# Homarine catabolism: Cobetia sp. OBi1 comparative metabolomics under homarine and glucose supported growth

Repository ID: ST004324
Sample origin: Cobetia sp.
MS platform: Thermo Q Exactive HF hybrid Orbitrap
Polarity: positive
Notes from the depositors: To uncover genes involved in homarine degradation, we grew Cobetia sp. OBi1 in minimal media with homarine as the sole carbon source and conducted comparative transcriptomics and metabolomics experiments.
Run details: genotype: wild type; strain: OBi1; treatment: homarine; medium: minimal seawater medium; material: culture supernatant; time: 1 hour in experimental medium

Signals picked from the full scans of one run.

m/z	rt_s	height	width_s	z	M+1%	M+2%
239.016	132	5.2e5	5	-	-	-
212.128	132	3.1e5	5	-	-	-
202.180	133	7.8e6	5	1	12	-
146.060	133	2.1e6	6	1	9	-
110.061	133	2.0e6	8	1	7	-
421.093	133	1.3e6	5	1	21	7
201.066	133	1.2e6	5	1	12	-
187.144	133	1.0e6	4	-	-	-
239.139	133	8.8e5	5	1	13	-
254.118	133	7.4e5	6	1	13	-
184.134	133	6.5e5	5	-	-	-
124.076	133	6.1e5	9	-	-	-
188.071	133	6.1e5	5	1	12	-
267.146	133	5.9e5	5	-	-	-
227.176	133	5.1e5	5	-	-	-
284.197	133	4.8e5	13	1	15	-
232.155	133	4.7e5	4	-	-	-
180.102	133	4.0e5	13	-	-	-
216.160	133	3.8e5	11	1	17	-
260.150	133	3.4e5	4	-	-	-
102.092	133	3.3e5	65	-	-	-
169.086	133	3.1e5	4	-	-	-
204.123	133	2.8e5	4	-	-	-
158.118	133	2.8e5	5	-	-	-
247.202	133	2.5e5	4	-	-	-
214.144	133	2.3e5	5	-	-	-
215.045	133	2.2e5	5	-	-	-
174.055	134	1.2e7	5	1	11	-
151.097	134	3.4e6	4	-	-	-
166.087	134	2.2e6	5	1	9	-
138.055	134	1.6e6	5	1	8	-
168.123	134	1.6e6	4	1	6	56
152.071	134	1.5e6	4	1	8	-
194.118	134	6.8e5	5	-	-	-
217.107	134	5.2e5	4	-	-	-
189.066	134	5.2e5	7	-	-	-
187.051	134	5.0e5	37	-	-	-
71.061	134	4.9e5	5	-	-	-
280.176	134	4.6e5	4	-	-	-
88.040	134	3.1e5	4	-	-	-
199.050	134	3.0e5	5	-	-	-
196.155	134	2.7e5	4	-	-	-
130.087	134	2.6e5	7	-	-	-
216.066	134	2.5e5	5	-	-	-
252.145	134	2.3e5	4	-	-	-
89.060	134	2.2e5	4	-	-	-
171.056	134	2.2e5	12	-	-	-
194.081	134	2.2e5	5	-	-	-
173.081	134	2.1e5	4	-	-	-
124.087	135	1.5e6	5	1	6	-
188.128	135	6.5e5	5	-	-	-
125.082	135	4.3e5	5	-	-	-
142.123	135	3.7e5	7	-	-	-
314.185	135	2.7e5	5	-	-	-
197.071	135	2.5e5	26	-	-	-
98.072	135	2.5e5	5	-	-	-
124.112	135	2.4e5	6	-	-	-
135.097	135	2.1e5	11	-	-	-
190.108	136	4.8e5	25	1	11	-
233.186	136	4.6e5	5	-	-	-
94.029	136	2.3e5	7	-	-	-
140.034	137	8.3e6	5	1	6	-
122.024	137	2.4e6	5	1	7	-
104.071	137	1.6e6	153	1	4	-
163.050	137	6.0e5	5	1	8	-
150.055	137	2.8e5	8	-	-	-
171.113	138	8.6e5	182	1	9	-
122.082	138	3.8e5	25	-	-	-
125.071	138	3.0e5	17	-	-	-
164.067	138	4.3e5	33	-	-	-
123.041	140	6.1e5	22	1	11	16
342.170	140	2.3e5	155	-	-	-
97.077	144	4.0e5	18	1	8	-
94.046	144	2.1e5	28	-	-	-
261.088	145	8.7e5	173	-	-	-
297.160	145	3.6e5	139	-	-	-
60.065	145	2.9e5	100	-	-	-
96.045	146	5.5e6	36	1	1	-
100.076	146	4.5e5	7	-	-	-
277.062	147	3.1e5	27	1	12	13
97.048	148	3.0e5	35	-	-	-
60.065	149	2.5e5	7	-	-	-
97.077	150	3.9e5	17	-	-	-
100.076	151	4.0e5	17	-	-	-
60.065	153	2.5e5	48	-	-	-
144.982	155	1.5e6	39	1	5	44
172.076	156	1.8e6	31	1	13	-
353.937	156	2.6e5	44	-	-	-
83.061	157	4.2e6	297	1	4	-
116.107	160	5.3e5	38	-	-	-
148.059	160	2.3e5	36	-	-	-
111.092	161	6.3e5	28	-	-	-
122.082	162	2.6e5	45	-	-	-
123.056	162	2.5e5	21	-	-	-
147.056	163	2.5e6	36	-	-	-
341.104	163	3.4e5	146	-	-	-
124.087	166	4.1e5	18	-	-	-
69.046	174	7.0e5	18	-	-	-
100.076	174	3.5e5	12	-	-	-
130.087	177	2.7e5	12	1	9	-
71.061	177	2.3e5	30	-	-	-
167.093	180	4.8e5	29	-	-	-
100.076	182	3.7e5	14	-	-	-
124.087	183	5.2e5	28	-	-	-
70.066	183	2.5e5	11	-	-	-
162.055	186	2.2e5	22	-	-	-
138.055	189	5.3e5	91	-	-	-
111.092	193	9.7e5	61	-	-	-
94.066	193	2.8e5	155	-	-	-
71.061	193	2.4e5	14	-	-	-
124.087	199	4.9e5	9	-	-	-
74.061	202	2.2e6	9	-	-	-
120.056	204	1.9e6	21	1	7	-
60.065	204	2.5e5	21	-	-	-
74.061	206	2.6e6	9	1	4	-
122.082	206	2.3e5	5	-	-	-
309.041	208	5.5e5	150	1	4	-
170.081	209	5.7e6	16	1	9	-
296.046	209	2.2e6	170	-	-	-
152.071	209	8.5e5	17	1	10	-
235.072	209	2.2e5	17	1	20	11
124.087	210	4.9e5	16	-	-	-
122.082	210	2.4e5	7	-	-	-
123.041	211	3.0e5	41	-	-	-
124.040	212	1.2e7	51	1	7	-
155.053	212	2.2e5	51	-	-	-
122.024	214	9.7e5	27	-	-	-
367.095	214	9.3e5	150	-	-	-
154.050	215	2.7e6	52	-	-	-
71.061	220	2.3e5	21	-	-	-
116.071	222	6.4e5	22	1	7	-
97.040	223	2.7e5	6	-	-	-
72.082	225	4.2e5	95	-	-	-
97.040	226	4.0e5	8	-	-	-
357.989	226	3.6e5	117	-	-	-
75.101	226	2.1e5	117	-	-	-
100.076	230	3.6e5	81	-	-	-
150.113	231	9.4e5	14	1	6	-
60.065	231	2.3e5	13	-	-	-
124.087	234	4.9e5	38	-	-	-
111.092	236	6.7e5	42	-	-	-
110.061	236	4.7e5	25	-	-	-
71.061	237	3.0e5	31	-	-	-
130.159	238	9.2e5	297	1	9	-
61.040	238	3.0e5	125	-	-	-
230.248	239	2.5e5	16	1	13	-
180.066	246	5.3e5	29	-	-	-
139.050	247	4.2e5	30	-	-	-
122.024	247	2.3e5	21	-	-	-
94.066	252	2.5e5	37	-	-	-
88.076	254	1.8e7	14	1	4	-
338.057	254	4.5e5	14	1	8	-
70.066	255	5.4e5	18	1	5	-
60.065	258	2.4e5	10	-	-	-
223.097	262	2.7e5	302	-	-	-
383.153	262	3.2e5	39	-	-	-
339.265	265	2.5e5	159	-	-	-
61.040	266	2.7e5	47	-	-	-
112.062	267	8.2e5	16	1	3	-
111.092	270	6.2e5	4	-	-	-
189.066	271	3.0e5	44	-	-	-
124.087	272	4.8e5	18	-	-	-
152.071	274	9.3e5	40	-	-	-
124.040	276	2.0e7	40	1	7	-
106.029	276	4.3e5	42	1	8	-
269.035	276	2.2e5	168	-	-	-
284.164	277	1.6e6	42	1	12	-
157.061	277	2.6e5	18	-	-	-
119.061	279	4.7e6	42	1	8	-
302.991	280	1.4e6	29	1	15	37
194.085	280	3.3e5	48	-	-	-
365.987	281	2.3e5	36	-	-	-
163.050	282	7.9e5	48	-	-	-
240.110	284	1.2e6	175	-	-	-
96.045	285	4.1e7	20	1	6	-
136.062	285	3.7e5	23	-	-	-
144.077	285	3.4e5	46	-	-	-
111.092	289	6.4e5	32	-	-	-
139.123	289	3.8e5	84	-	-	-
241.102	293	6.0e5	175	-	-	-
114.092	293	2.2e5	18	-	-	-
94.066	297	3.7e5	13	-	-	-
95.061	297	2.7e5	22	-	-	-
239.106	298	1.3e7	177	-	-	-
250.988	298	3.0e6	43	-	-	-
149.024	298	1.0e6	301	-	-	-
124.087	298	4.7e5	14	-	-	-
265.004	298	3.1e5	47	-	-	-
212.095	299	3.8e6	48	-	-	-
338.342	299	1.3e6	41	1	27	-
122.082	299	3.0e5	92	-	-	-
268.015	299	2.2e5	38	-	-	-
60.065	301	3.0e5	40	-	-	-
276.196	303	8.9e5	173	1	23	-
213.099	303	3.2e5	41	-	-	-
71.061	306	3.3e5	58	-	-	-
100.076	307	3.9e5	17	-	-	-
94.046	307	2.7e5	4	-	-	-
138.140	307	2.6e5	6	-	-	-
91.030	307	2.5e5	176	-	-	-
197.112	311	3.1e6	19	-	-	-
138.475	311	1.3e6	11	-	-	-
92.038	312	2.1e6	320	-	-	-
95.069	313	6.9e6	4	-	-	-
160.037	313	1.3e6	25	-	-	-
137.935	314	6.9e5	7	-	-	-
138.140	315	7.5e5	4	-	-	-
197.106	315	5.0e5	12	-	-	-
78.035	316	1.0e6	9	-	-	-
138.011	320	6.9e5	12	-	-	-
96.072	321	5.9e5	11	-	-	-
137.637	321	2.8e6	32	-	-	-
138.475	321	2.4e6	17	-	-	-
78.035	321	1.8e6	7	-	-	-
276.286	321	5.8e5	6	-	-	-
91.042	325	9.2e5	17	-	-	-
108.081	325	8.1e5	17	-	-	-
138.011	327	9.0e5	11	-	-	-
227.888	328	1.1e6	18	-	-	-
137.047	328	9.1e5	42	-	-	-
95.063	328	1.3e6	11	-	-	-
413.154	328	1.1e6	22	-	-	-
140.056	329	7.6e5	15	-	-	-
137.935	330	1.1e6	46	-	-	-
92.050	331	9.7e5	25	-	-	-
138.205	331	8.6e5	13	-	-	-
278.122	332	2.5e6	31	-	-	-
95.063	332	1.5e6	17	-	-	-
137.904	332	1.0e6	37	-	-	-
137.969	333	2.1e6	12	-	-	-
188.127	334	4.5e6	32	-	-	-
138.475	334	2.9e6	16	-	-	-
152.071	334	1.6e6	30	-	-	-
227.892	335	1.2e6	22	-	-	-
94.066	335	3.3e8	35	1	7	-
93.058	335	4.7e6	33	-	-	-
138.140	335	1.8e6	14	-	-	-
369.164	335	1.0e6	21	-	-	-
139.052	336	1.1e7	42	1	7	-
110.061	336	1.6e6	28	-	-	-
324.171	336	1.2e6	19	-	-	-
549.199	336	1.1e6	23	-	-	-
273.928	336	6.5e5	14	-	-	-
138.055	337	2.6e9	43	1	8	-
275.103	337	6.0e8	35	1	14	2
231.113	337	3.7e7	35	-	-	-
187.123	337	2.8e7	35	-	-	-
412.151	337	4.7e6	25	-	-	-
141.074	337	4.3e6	39	-	-	-
279.128	337	9.8e5	18	-	-	-
686.246	337	9.2e5	15	-	-	-
119.061	338	5.8e6	32	-	-	-
368.161	338	4.4e6	20	-	-	-
80.050	338	6.5e5	16	-	-	-
297.085	340	2.7e6	45	-	-	-
142.080	341	1.9e6	33	-	-	-
232.116	342	5.2e6	33	-	-	-
138.175	342	1.2e6	37	-	-	-
138.012	342	8.4e5	12	-	-	-
108.081	342	6.1e5	11	-	-	-
97.085	342	5.6e5	5	-	-	-
140.056	343	6.9e5	15	-	-	-
79.042	344	1.0e6	32	-	-	-
276.286	344	7.7e5	8	-	-	-
91.042	345	8.6e5	14	-	-	-
137.937	347	8.9e5	21	-	-	-
160.037	350	1.1e6	23	-	-	-
279.128	350	4.8e5	4	-	-	-
376.154	351	4.3e5	18	-	-	-
123.445	351	4.2e5	16	-	-	-
138.012	352	5.1e5	18	-	-	-
83.061	354	3.8e6	35	-	-	-
197.106	354	5.2e5	20	-	-	-
124.087	354	5.1e5	23	-	-	-
92.050	356	4.7e5	10	-	-	-
138.475	357	1.2e6	12	-	-	-
138.175	357	4.9e5	9	-	-	-
79.042	358	4.0e5	13	-	-	-
124.040	359	1.6e7	20	1	8	-
365.987	359	7.1e5	11	-	-	-
302.991	360	4.1e6	16	1	18	42
196.108	361	2.9e7	29	1	10	-
137.904	362	4.3e5	9	-	-	-
137.047	363	3.2e5	9	-	-	-
174.137	363	2.6e5	13	-	-	-
119.061	364	5.0e6	19	-	-	-
96.045	364	2.6e6	26	-	-	-
106.029	365	5.5e5	9	-	-	-
211.144	365	2.6e5	7	-	-	-
306.985	366	2.7e5	8	-	-	-
163.050	367	3.2e5	10	-	-	-
228.062	367	2.3e5	8	-	-	-
74.097	369	2.9e6	12	-	-	-
84.064	370	2.4e5	9	-	-	-
225.033	371	4.3e5	26	-	-	-
261.088	373	7.3e5	32	-	-	-
138.139	373	4.2e5	5	-	-	-
277.062	374	2.6e5	16	-	-	-
341.104	375	2.1e5	31	-	-	-
90.092	376	9.7e5	18	-	-	-
72.082	379	3.7e5	27	-	-	-
142.086	379	3.2e5	20	-	-	-
342.170	380	2.4e5	26	-	-	-
284.164	381	9.8e5	33	-	-	-
339.265	381	2.9e5	41	-	-	-
297.159	381	2.6e5	20	-	-	-
296.046	382	1.3e6	144	-	-	-
284.197	382	3.2e5	45	-	-	-
113.108	383	4.7e5	171	-	-	-
239.106	386	1.4e7	39	1	9	5
338.342	386	8.4e5	68	-	-	-
61.040	386	3.9e5	4	-	-	-
223.097	386	3.2e5	57	-	-	-
71.061	386	3.0e5	30	-	-	-
104.071	387	1.2e6	28	-	-	-
124.087	387	5.8e5	90	-	-	-
477.205	388	3.0e5	30	-	-	-
111.092	389	3.0e5	146	-	-	-
339.345	389	2.1e5	30	-	-	-
144.982	391	4.9e5	153	-	-	-
83.061	399	3.7e6	58	-	-	-
74.097	399	3.4e6	55	-	-	-
100.113	399	3.5e5	29	-	-	-
119.126	399	2.5e5	17	-	-	-
118.123	402	3.1e6	20	-	-	-
213.099	405	3.3e5	60	-	-	-
171.092	405	2.8e5	13	-	-	-
130.159	407	1.5e6	36	-	-	-
146.981	407	2.6e5	158	-	-	-
212.095	409	4.1e6	64	-	-	-
144.077	409	2.9e5	49	-	-	-
70.066	415	3.1e5	71	-	-	-
92.038	416	1.9e6	26	-	-	-
194.085	416	3.4e5	48	-	-	-
127.073	416	7.2e6	16	1	3	-
149.024	416	9.4e5	427	-	-	-
60.045	417	2.1e5	34	-	-	-
391.285	418	2.2e5	20	-	-	-
264.121	420	5.5e5	13	-	-	-
117.049	422	8.5e6	16	1	2	2
233.090	422	3.8e5	14	-	-	-
116.052	424	2.7e5	12	-	-	-
168.066	426	3.3e6	19	1	10	-
92.038	426	1.8e6	20	-	-	-
189.066	427	2.7e5	19	-	-	-
138.475	431	4.0e5	20	-	-	-
70.066	431	4.0e5	9	-	-	-
78.035	432	3.2e5	12	-	-	-
181.012	435	6.3e7	20	1	3	-
88.113	438	9.4e5	17	-	-	-
239.065	438	2.5e5	14	-	-	-
78.035	438	2.5e5	9	-	-	-
92.038	439	1.4e6	4	-	-	-
180.008	439	1.2e6	18	-	-	-
181.061	439	1.0e6	16	-	-	-
80.050	441	5.2e5	47	-	-	-
70.066	441	3.6e5	52	-	-	-
183.016	441	2.9e5	16	-	-	-
187.123	441	2.3e5	10	-	-	-
88.076	442	8.8e5	79	-	-	-
60.045	442	2.1e5	88	-	-	-
72.082	444	3.7e5	41	-	-	-
100.076	444	3.7e5	91	-	-	-
122.082	445	5.8e5	40	-	-	-
182.154	445	4.7e5	15	-	-	-
234.077	445	2.5e5	43	-	-	-
118.087	446	8.6e5	14	1	7	-
123.097	446	6.4e5	14	-	-	-
124.100	447	2.5e7	16	-	-	-
83.061	447	3.6e6	223	-	-	-
92.038	447	1.6e6	211	-	-	-
123.103	447	2.2e5	16	-	-	-
118.066	448	9.1e5	12	-	-	-
133.099	448	6.9e5	19	-	-	-
87.094	449	2.8e5	19	-	-	-
62.061	450	5.6e5	73	-	-	-
94.046	451	3.6e5	49	-	-	-
62.061	455	5.9e5	8	-	-	-
95.069	458	4.0e5	8	-	-	-
62.061	463	4.9e5	5	-	-	-
277.062	464	1.1e6	18	1	10	10
302.115	464	3.5e5	19	-	-	-
94.046	464	3.2e5	6	-	-	-
360.180	464	2.5e5	21	-	-	-
239.106	466	3.9e7	18	1	8	4
261.088	466	2.9e6	22	1	9	1
477.206	466	2.7e6	12	1	20	9
297.159	466	2.5e6	15	1	11	5
499.190	466	1.1e6	12	1	18	9
342.170	466	7.7e5	20	1	13	5
737.286	466	3.2e5	9	1	35	21
300.159	466	3.2e5	16	1	16	-
60.065	467	4.3e5	79	-	-	-
100.076	467	3.4e5	20	-	-	-
153.066	467	2.6e5	18	1	11	-
124.087	468	4.0e5	12	-	-	-
102.128	468	3.5e5	19	-	-	-
302.102	468	2.8e5	21	-	-	-
284.164	469	2.1e6	19	1	11	-
139.143	469	3.3e5	15	1	8	-
